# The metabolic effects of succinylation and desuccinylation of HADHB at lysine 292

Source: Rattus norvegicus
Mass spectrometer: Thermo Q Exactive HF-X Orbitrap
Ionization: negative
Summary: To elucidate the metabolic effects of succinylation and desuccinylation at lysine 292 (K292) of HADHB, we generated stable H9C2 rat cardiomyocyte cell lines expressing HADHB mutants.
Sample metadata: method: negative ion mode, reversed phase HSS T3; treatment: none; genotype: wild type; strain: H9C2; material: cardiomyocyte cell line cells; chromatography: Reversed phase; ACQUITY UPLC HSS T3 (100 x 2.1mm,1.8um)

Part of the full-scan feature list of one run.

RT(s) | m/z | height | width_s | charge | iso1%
468 | 281.2382 | 6.8e5 | 4 | - | -
468 | 373.0438 | 2.1e6 | 14 | - | -
468 | 313.2373 | 1.3e6 | 5 | - | -
468 | 435.0604 | 8.1e5 | 8 | 1 | 31
468 | 414.2676 | 7.4e5 | 5 | - | -
468 | 302.2194 | 7.3e5 | 11 | - | -
469 | 242.1756 | 2.0e6 | 4 | - | -
469 | 340.2853 | 1.9e6 | 6 | 1 | 20
469 | 157.1221 | 8.5e5 | 5 | - | -
469 | 233.1535 | 7.7e5 | 11 | - | -
469 | 381.3365 | 7.7e5 | 4 | - | -
469 | 368.3164 | 7.2e5 | 5 | - | -
469 | 285.2247 | 4.9e5 | 7 | - | -
470 | 83.0239 | 3.5e6 | 4 | - | -
470 | 293.2476 | 1.3e6 | 7 | - | -
470 | 467.0323 | 5.9e5 | 6 | - | -
471 | 407.2482 | 2.4e6 | 15 | - | -
471 | 313.2738 | 1.4e6 | 8 | 1 | 23
471 | 408.2449 | 7.9e5 | 11 | - | -
471 | 295.2634 | 4.2e5 | 4 | - | -
472 | 422.2227 | 2.7e6 | 10 | 1 | 26
472 | 301.2373 | 7.3e5 | 6 | - | -
473 | 145.0505 | 5.0e6 | 3 | - | -
473 | 131.0351 | 3.0e6 | 6 | - | -
473 | 337.3114 | 3.0e6 | 6 | 1 | 26
473 | 323.2579 | 2.7e6 | 4 | - | -
473 | 269.2114 | 2.4e6 | 17 | - | -
473 | 309.2430 | 2.2e6 | 5 | 1 | 18
473 | 157.0509 | 1.7e6 | 4 | - | -
473 | 793.1673 | 1.5e6 | 7 | - | -
473 | 186.0773 | 1.4e6 | 4 | - | -
473 | 795.1628 | 1.2e6 | 8 | 1 | 65
473 | 134.0348 | 8.8e5 | 2 | - | -
473 | 329.2679 | 7.7e5 | 3 | - | -
473 | 448.2733 | 7.1e5 | 10 | - | -
473 | 381.2297 | 4.3e5 | 4 | - | -
474 | 390.2678 | 5.6e6 | 21 | 1 | 23
474 | 475.3655 | 8.0e5 | 39 | - | -
474 | 843.5131 | 7.7e5 | 11 | - | -
474 | 416.2822 | 6.7e5 | 4 | - | -
474 | 437.2660 | 5.9e5 | 14 | - | -
474 | 393.2136 | 5.8e5 | 4 | - | -
474 | 395.2601 | 5.7e5 | 6 | - | -
474 | 315.2525 | 3.7e6 | 5 | 1 | 19
474 | 269.2483 | 3.6e6 | 7 | 1 | 23
474 | 446.3307 | 3.4e6 | 32 | - | -
474 | 355.1576 | 2.6e6 | 4 | 1 | 31
474 | 339.2892 | 2.5e6 | 5 | - | -
474 | 472.3468 | 2.0e6 | 27 | 1 | 27
474 | 817.5012 | 1.4e6 | 11 | - | -
474 | 369.3009 | 9.4e5 | 6 | - | -
474 | 362.2363 | 8.3e5 | 30 | - | -
474 | 760.5184 | 7.7e5 | 6 | - | -
474 | 362.2836 | 7.3e5 | 4 | - | -
474 | 283.1106 | 7.3e5 | 17 | - | -
474 | 410.2049 | 6.9e5 | 8 | - | -
474 | 798.5300 | 5.7e5 | 8 | - | -
474 | 721.4923 | 5.6e5 | 11 | - | -
475 | 337.2751 | 3.0e6 | 6 | 1 | 30
475 | 291.2101 | 2.0e6 | 4 | - | -
475 | 298.2200 | 9.8e5 | 4 | - | -
475 | 370.3012 | 5.8e5 | 5 | - | -
476 | 349.2511 | 3.8e6 | 3 | - | -
476 | 351.2493 | 9.7e5 | 3 | - | -
476 | 313.2192 | 7.8e5 | 11 | - | -
476 | 375.2576 | 7.1e5 | 33 | - | -
476 | 396.2657 | 6.0e5 | 17 | - | -
476 | 134.0461 | 5.8e5 | 19 | - | -
476 | 511.4255 | 5.8e5 | 4 | - | -
476 | 299.0439 | 4.8e5 | 17 | - | -
477 | 303.2317 | 3.2e6 | 11 | 1 | 24
477 | 297.0468 | 2.6e6 | 11 | - | -
477 | 355.2838 | 2.3e6 | 5 | - | -
477 | 373.2954 | 1.9e6 | 3 | - | -
477 | 447.0622 | 8.5e5 | 15 | - | -
477 | 374.0442 | 8.4e5 | 20 | - | -
477 | 354.3009 | 7.6e5 | 5 | - | -
477 | 611.5253 | 5.9e5 | 5 | - | -
477 | 357.0131 | 4.8e5 | 11 | - | -
477 | 538.4918 | 3.3e6 | 6 | - | -
477 | 149.0082 | 2.6e6 | 10 | - | -
477 | 371.0640 | 1.9e6 | 4 | - | -
477 | 721.1283 | 1.7e6 | 7 | 1 | 59
477 | 319.2635 | 1.6e6 | 4 | - | -
477 | 595.5300 | 1.1e6 | 6 | - | -
477 | 505.1701 | 5.9e5 | 5 | - | -
477 | 770.4996 | 4.8e5 | 6 | - | -
478 | 83.0238 | 1.7e6 | 5 | - | -
478 | 572.4776 | 1.2e6 | 9 | 1 | 48
478 | 381.1722 | 1.0e6 | 3 | - | -
478 | 351.2892 | 8.7e5 | 11 | - | -
478 | 413.2828 | 8.1e5 | 5 | - | -
478 | 225.0073 | 7.4e5 | 15 | - | -
478 | 583.0389 | 6.2e5 | 21 | - | -
478 | 733.4988 | 4.5e5 | 13 | - | -
479 | 317.2239 | 4.0e6 | 5 | 1 | 24
479 | 341.2697 | 1.5e6 | 5 | 1 | 25
479 | 490.2796 | 1.5e6 | 18 | - | -
479 | 144.9905 | 5.8e5 | 12 | - | -
480 | 145.0505 | 4.3e6 | 4 | - | -
480 | 131.0351 | 3.2e6 | 4 | - | -
480 | 327.2532 | 2.9e6 | 5 | 1 | 24
480 | 790.7269 | 5.7e5 | 4 | - | -
480 | 351.1841 | 2.2e6 | 6 | 1 | 37
480 | 386.2714 | 1.7e6 | 5 | - | -
480 | 301.0143 | 1.0e6 | 11 | - | -
480 | 679.5002 | 4.4e5 | 5 | - | -
480 | 431.0330 | 4.4e5 | 11 | - | -
481 | 544.4493 | 2.9e6 | 9 | - | -
481 | 399.3116 | 1.0e6 | 3 | - | -
481 | 436.2012 | 9.6e5 | 7 | - | -
481 | 332.2671 | 7.7e5 | 3 | - | -
481 | 183.0039 | 6.1e5 | 10 | - | -
481 | 298.0473 | 5.8e5 | 26 | - | -
481 | 539.4920 | 4.6e5 | 8 | - | -
481 | 137.0233 | 4.6e5 | 6 | - | -
482 | 182.9879 | 1.4e6 | 12 | - | -
482 | 301.2376 | 7.3e5 | 5 | - | -
482 | 764.7120 | 5.1e5 | 5 | - | -
483 | 119.0337 | 4.9e6 | 3 | - | -
483 | 84.0081 | 3.8e6 | 3 | - | -
483 | 89.0233 | 3.7e6 | 9 | - | -
483 | 157.0511 | 3.6e6 | 5 | - | -
483 | 92.0242 | 2.8e6 | 3 | - | -
483 | 639.5569 | 2.4e6 | 5 | - | -
483 | 90.0085 | 2.4e6 | 3 | - | -
483 | 117.0183 | 1.4e6 | 6 | - | -
483 | 135.0298 | 1.2e6 | 4 | - | -
483 | 112.0506 | 1.1e6 | 3 | - | -
483 | 161.0450 | 9.2e5 | 5 | - | -
483 | 101.0232 | 8.5e5 | 8 | - | -
483 | 94.0035 | 8.0e5 | 4 | - | -
483 | 121.0282 | 7.5e5 | 10 | - | -
483 | 129.0546 | 7.2e5 | 5 | - | -
483 | 363.3259 | 6.3e5 | 6 | - | -
483 | 111.0187 | 6.0e5 | 5 | - | -
483 | 613.5436 | 4.3e6 | 4 | 1 | 43
483 | 120.0555 | 2.6e6 | 5 | - | -
483 | 134.0348 | 2.2e6 | 3 | - | -
483 | 171.0666 | 2.2e6 | 5 | - | -
483 | 163.0612 | 1.6e6 | 4 | - | -
483 | 175.0611 | 8.1e5 | 8 | - | -
483 | 187.0613 | 5.2e5 | 5 | - | -
484 | 307.2644 | 5.2e6 | 5 | 1 | 20
484 | 255.2646 | 1.1e6 | 8 | - | -
484 | 546.4492 | 9.7e5 | 8 | - | -
484 | 353.2687 | 9.4e5 | 3 | - | -
484 | 545.4530 | 9.2e5 | 10 | - | -
484 | 383.3150 | 6.9e5 | 6 | - | -
485 | 771.5148 | 2.4e6 | 17 | - | -
485 | 420.2236 | 1.3e6 | 9 | - | -
485 | 400.2891 | 1.3e6 | 5 | - | -
485 | 293.2477 | 1.0e6 | 5 | - | -
485 | 650.3885 | 4.2e5 | 4 | - | -
486 | 413.2830 | 6.5e5 | 5 | - | -
486 | 865.4997 | 6.0e5 | 11 | - | -
486 | 845.5286 | 4.2e5 | 19 | - | -
487 | 792.5582 | 7.7e5 | 24 | - | -
487 | 255.2079 | 7.2e5 | 4 | - | -
487 | 762.5147 | 6.5e5 | 13 | - | -
488 | 145.0504 | 4.4e6 | 5 | - | -
488 | 133.0507 | 1.1e6 | 4 | - | -
488 | 157.0510 | 1.1e6 | 4 | - | -
488 | 172.0618 | 1.0e6 | 4 | - | -
488 | 186.0771 | 9.8e5 | 4 | - | -
488 | 92.0242 | 8.3e5 | 4 | - | -
488 | 132.0555 | 7.9e5 | 4 | - | -
488 | 213.0887 | 7.2e5 | 4 | - | -
488 | 400.2505 | 6.4e5 | 6 | - | -
488 | 198.0778 | 6.1e5 | 4 | - | -
488 | 158.0458 | 5.5e5 | 5 | - | -
488 | 116.0242 | 5.3e5 | 4 | - | -
488 | 147.0666 | 5.3e5 | 6 | - | -
488 | 841.5046 | 5.1e5 | 14 | 1 | 50
488 | 791.4793 | 4.8e5 | 17 | - | -
488 | 823.5450 | 4.7e5 | 10 | 1 | 53
488 | 384.2938 | 4.5e5 | 4 | - | -
489 | 659.4487 | 5.6e5 | 5 | - | -
489 | 857.5189 | 5.3e5 | 8 | - | -
489 | 511.4724 | 2.6e6 | 12 | 1 | 40
489 | 797.5265 | 1.1e6 | 43 | 1 | 50
489 | 600.5152 | 1.0e6 | 10 | 1 | 44
489 | 764.5135 | 8.6e5 | 19 | - | -
489 | 734.5135 | 5.4e5 | 17 | 1 | 56
490 | 356.2633 | 5.4e6 | 6 | 1 | 23
490 | 760.5214 | 7.7e5 | 25 | 1 | 63
490 | 480.3098 | 6.1e5 | 13 | - | -
490 | 818.5069 | 4.9e5 | 18 | - | -
491 | 771.5227 | 2.2e6 | 5 | - | -
491 | 790.5362 | 1.2e6 | 19 | - | -
491 | 883.5306 | 7.4e5 | 16 | 1 | 81
491 | 698.5152 | 6.2e5 | 19 | 1 | 51
491 | 421.3683 | 6.2e5 | 7 | - | -
491 | 371.2593 | 5.0e5 | 4 | - | -
491 | 738.5083 | 5.0e5 | 14 | 1 | 70
491 | 788.5237 | 4.6e5 | 15 | 1 | 70
491 | 312.2719 | 4.3e5 | 5 | - | -
491 | 770.5009 | 4.3e5 | 24 | - | -
492 | 750.5424 | 6.0e6 | 19 | - | -
492 | 323.2578 | 5.5e6 | 5 | 1 | 23
492 | 774.5454 | 4.3e6 | 26 | - | -
492 | 720.4947 | 1.9e6 | 19 | - | -
492 | 464.3135 | 1.7e6 | 18 | - | -
492 | 613.5430 | 1.6e6 | 3 | - | -
492 | 279.2690 | 4.4e5 | 4 | - | -
493 | 766.5429 | 2.4e6 | 21 | 1 | 45
493 | 700.5286 | 1.8e6 | 17 | - | -
493 | 752.5580 | 1.3e6 | 18 | 1 | 39
493 | 736.5303 | 1.1e6 | 18 | 1 | 51
493 | 726.5435 | 1.1e6 | 18 | 1 | 42
493 | 148.9513 | 7.0e5 | 9 | - | -
493 | 765.5297 | 4.4e5 | 11 | - | -
493 | 778.5718 | 5.2e5 | 14 | - | -
493 | 740.5230 | 4.5e5 | 15 | 1 | 31
494 | 307.2996 | 3.6e6 | 5 | 1 | 20
494 | 639.5570 | 2.9e6 | 5 | 1 | 41
494 | 776.5542 | 1.9e6 | 21 | - | -
494 | 742.5393 | 1.4e6 | 17 | 1 | 37
494 | 339.2890 | 1.1e6 | 5 | - | -
494 | 674.5079 | 5.8e5 | 16 | 1 | 39
494 | 387.2679 | 5.2e5 | 5 | - | -
494 | 281.2841 | 4.8e5 | 5 | - | -
494 | 305.2854 | 4.6e5 | 4 | - | -
494 | 416.2841 | 4.5e5 | 7 | - | -
494 | 717.5249 | 4.3e5 | 11 | - | -
495 | 627.5578 | 1.9e6 | 5 | 1 | 47
495 | 721.5030 | 9.8e5 | 18 | - | -
496 | 703.2167 | 3.3e6 | 4 | - | -
496 | 771.5118 | 2.0e6 | 7 | - | -
496 | 372.2757 | 1.4e6 | 11 | 1 | 25
496 | 704.2288 | 1.4e6 | 4 | - | -
496 | 799.5367 | 4.4e5 | 4 | - | -
496 | 325.2737 | 4.1e5 | 7 | - | -
496 | 286.2201 | 1.8e6 | 7 | 1 | 19
496 | 705.2227 | 1.6e6 | 4 | 1 | 31
496 | 384.2580 | 9.2e5 | 26 | - | -
496 | 727.2694 | 5.5e5 | 4 | - | -
496 | 382.3332 | 4.4e5 | 4 | - | -
497 | 145.0504 | 3.6e6 | 3 | - | -
497 | 119.0337 | 3.3e6 | 3 | - | -
497 | 84.0081 | 2.6e6 | 3 | - | -
497 | 333.2797 | 1.8e6 | 5 | 1 | 20
497 | 157.0507 | 1.0e6 | 3 | - | -
497 | 172.0617 | 1.0e6 | 5 | - | -
497 | 92.0242 | 9.1e5 | 2 | - | -
497 | 341.3067 | 5.9e5 | 5 | - | -
497 | 158.0460 | 4.9e5 | 6 | - | -
498 | 427.2983 | 4.2e6 | 5 | 1 | 25
498 | 296.2577 | 1.2e6 | 3 | 1 | 20
498 | 353.3044 | 7.8e5 | 4 | - | -
499 | 422.2230 | 6.7e5 | 7 | 1 | 24
499 | 338.2511 | 2.5e6 | 5 | 1 | 27
499 | 425.2010 | 1.4e6 | 5 | 1 | 41
499 | 147.0838 | 9.5e5 | 5 | - | -
500 | 307.2647 | 1.3e6 | 5 | 1 | 20
500 | 877.7371 | 5.4e5 | 7 | 1 | 42
500 | 423.3249 | 4.4e5 | 4 | - | -
501 | 534.4890 | 1.5e6 | 6 | 1 | 38
501 | 597.4850 | 9.3e5 | 6 | 1 | 45
502 | 359.2962 | 8.3e5 | 5 | 1 | 29
502 | 171.0663 | 7.7e5 | 5 | - | -
502 | 109.0395 | 5.1e5 | 5 | - | -
503 | 594.5100 | 2.2e6 | 7 | 1 | 39
503 | 130.0400 | 1.3e6 | 6 | - | -
503 | 91.0205 | 9.5e5 | 8 | - | -
503 | 118.0397 | 9.2e5 | 4 | - | -
503 | 186.0772 | 8.2e5 | 5 | - | -
503 | 300.2354 | 5.9e5 | 7 | - | -
503 | 365.3041 | 9.9e5 | 6 | 1 | 23
503 | 762.5139 | 4.2e5 | 14 | - | -
504 | 283.1105 | 6.3e5 | 28 | - | -
504 | 727.2690 | 6.3e5 | 4 | - | -
505 | 297.0470 | 4.9e6 | 5 | 1 | 25
505 | 315.0740 | 4.1e6 | 4 | 1 | 20
505 | 149.0087 | 3.5e6 | 5 | - | -
505 | 93.0000 | 2.9e6 | 4 | - | -
505 | 645.1323 | 1.7e6 | 4 | - | -
505 | 166.0394 | 1.6e6 | 5 | 1 | 11
505 | 167.0368 | 1.4e6 | 4 | - | -
505 | 647.1249 | 1.4e6 | 4 | 1 | 43
505 | 646.1279 | 1.3e6 | 4 | - | -
505 | 94.9795 | 1.0e6 | 5 | - | -
505 | 225.0616 | 8.4e5 | 4 | - | -
505 | 92.0205 | 4.5e5 | 4 | - | -
506 | 489.2773 | 5.4e6 | 28 | 1 | 29
506 | 373.0434 | 2.2e6 | 17 | 1 | 31
506 | 350.3049 | 6.4e5 | 5 | - | -
506 | 321.2799 | 5.6e5 | 5 | - | -
506 | 817.2144 | 4.5e5 | 10 | - | -
506 | 761.5197 | 4.0e5 | 9 | - | -
507 | 379.3216 | 9.6e5 | 8 | 1 | 36
508 | 341.2695 | 1.1e6 | 8 | 1 | 22
509 | 427.2982 | 2.8e6 | 13 | 1 | 38
509 | 196.0617 | 6.0e5 | 5 | - | -
509 | 396.3459 | 4.6e5 | 6 | - | -
509 | 396.2776 | 6.1e5 | 5 | - | -
509 | 211.0724 | 5.9e5 | 4 | - | -
509 | 266.1155 | 4.1e5 | 3 | - | -
510 | 627.5564 | 2.0e6 | 4 | 1 | 39
510 | 394.2779 | 1.7e6 | 5 | - | -
510 | 495.3510 | 4.7e5 | 5 | - | -
511 | 89.0234 | 4.9e6 | 13 | 1 | 5
511 | 421.3683 | 4.8e5 | 6 | - | -
511 | 599.0718 | 4.4e5 | 27 | - | -
511 | 530.3522 | 4.4e5 | 15 | - | -
512 | 87.0077 | 1.6e6 | 20 | - | -
512 | 544.4494 | 5.5e5 | 10 | - | -
512 | 297.2794 | 3.4e6 | 5 | 1 | 20
512 | 141.0158 | 1.0e6 | 16 | - | -
512 | 299.2412 | 9.2e5 | 7 | - | -
512 | 115.0390 | 6.0e5 | 21 | - | -
512 | 250.1440 | 5.0e5 | 12 | - | -
513 | 92.0241 | 3.0e6 | 8 | - | -
513 | 124.0505 | 2.3e6 | 14 | - | -
513 | 106.0485 | 1.1e6 | 5 | - | -
513 | 225.0072 | 6.3e5 | 22 | - | -
513 | 87.0024 | 5.5e5 | 4 | - | -
513 | 134.0713 | 5.2e5 | 10 | - | -
513 | 673.4653 | 4.8e5 | 5 | - | -
514 | 233.1534 | 7.0e5 | 12 | - | -
514 | 147.0839 | 4.5e5 | 5 | - | -
514 | 431.0305 | 4.1e5 | 16 | - | -
515 | 89.0234 | 5.3e6 | 4 | - | -
515 | 183.0037 | 9.1e5 | 20 | - | -
515 | 106.0465 | 8.8e5 | 11 | - | -
515 | 447.0625 | 7.9e5 | 18 | - | -
515 | 325.3114 | 6.9e5 | 5 | - | -
515 | 99.0077 | 4.2e5 | 17 | - | -
515 | 90.0084 | 2.5e6 | 5 | - | -
515 | 572.4675 | 8.3e5 | 12 | - | -
515 | 171.1378 | 8.2e5 | 11 | - | -
515 | 179.0559 | 5.0e5 | 7 | - | -
515 | 171.1015 | 5.0e5 | 11 | - | -
515 | 114.0548 | 4.6e5 | 6 | - | -
516 | 367.3209 | 7.8e5 | 6 | - | -
516 | 423.3848 | 5.8e5 | 4 | - | -
516 | 338.2521 | 5.4e5 | 5 | - | -
517 | 118.0397 | 5.7e6 | 5 | - | -
517 | 171.0667 | 5.5e6 | 3 | 1 | 10
517 | 213.0888 | 5.3e6 | 3 | - | -
517 | 147.0666 | 5.0e6 | 3 | - | -
517 | 92.0242 | 4.9e6 | 3 | - | -
517 | 132.0555 | 4.8e6 | 3 | - | -
517 | 121.0506 | 4.7e6 | 3 | - | -
517 | 116.0241 | 4.4e6 | 3 | - | -
517 | 198.0784 | 4.4e6 | 3 | - | -
517 | 225.0886 | 4.1e6 | 3 | - | -
517 | 120.0554 | 4.0e6 | 7 | - | -
517 | 159.0664 | 4.0e6 | 3 | - | -
517 | 184.0621 | 3.5e6 | 3 | - | -
517 | 134.0348 | 3.1e6 | 4 | - | -
517 | 158.0458 | 3.0e6 | 3 | - | -
517 | 91.0291 | 2.6e6 | 7 | - | -
517 | 108.0193 | 2.6e6 | 3 | - | -
517 | 196.0618 | 2.5e6 | 3 | - | -
517 | 446.3761 | 2.5e6 | 5 | 1 | 44
517 | 163.0615 | 2.5e6 | 5 | - | -
517 | 237.0893 | 2.3e6 | 3 | - | -
517 | 200.0931 | 2.2e6 | 3 | - | -
517 | 122.0347 | 2.2e6 | 4 | - | -
517 | 348.3012 | 2.1e6 | 4 | - | -
517 | 211.0726 | 2.1e6 | 4 | - | -
517 | 210.0777 | 2.0e6 | 5 | - | -
517 | 205.0726 | 2.0e6 | 11 | - | -
517 | 183.0664 | 1.9e6 | 3 | - | -
517 | 252.0997 | 1.8e6 | 5 | - | -
517 | 169.0512 | 1.8e6 | 3 | - | -
517 | 143.0350 | 1.8e6 | 5 | - | -
517 | 212.0940 | 1.7e6 | 3 | - | -
517 | 239.1043 | 1.7e6 | 4 | - | -
517 | 174.0773 | 1.7e6 | 3 | - | -
517 | 227.1038 | 1.5e6 | 2 | - | -
517 | 104.0244 | 1.5e6 | 5 | - | -
517 | 93.0082 | 1.4e6 | 4 | - | -
517 | 173.0462 | 1.4e6 | 3 | - | -
517 | 160.0616 | 1.4e6 | 5 | - | -
517 | 188.0933 | 1.4e6 | 3 | - | -
517 | 147.0299 | 1.3e6 | 4 | - | -
517 | 144.0559 | 1.3e6 | 11 | - | -
517 | 148.0508 | 1.3e6 | 5 | - | -
517 | 161.0824 | 1.3e6 | 3 | - | -
517 | 120.0192 | 1.2e6 | 4 | - | -
517 | 175.0613 | 1.2e6 | 8 | - | -
517 | 105.0445 | 1.1e6 | 11 | - | -
517 | 89.0135 | 1.1e6 | 11 | - | -
517 | 159.0302 | 1.1e6 | 5 | - | -
517 | 188.0562 | 1.1e6 | 5 | - | -
517 | 148.0617 | 1.1e6 | 4 | - | -
517 | 136.0504 | 9.9e5 | 10 | - | -
517 | 146.0349 | 9.6e5 | 6 | - | -
517 | 187.0616 | 9.5e5 | 2 | - | -
517 | 94.0036 | 9.4e5 | 7 | - | -
517 | 156.0554 | 8.9e5 | 11 | - | -
517 | 146.0713 | 8.8e5 | 11 | - | -
517 | 132.0188 | 8.0e5 | 3 | - | -
517 | 797.5375 | 7.9e5 | 6 | - | -
517 | 135.0666 | 7.6e5 | 3 | - | -
517 | 201.0883 | 7.6e5 | 9 | - | -
517 | 202.0723 | 7.5e5 | 8 | - | -
517 | 150.0662 | 6.9e5 | 3 | - | -
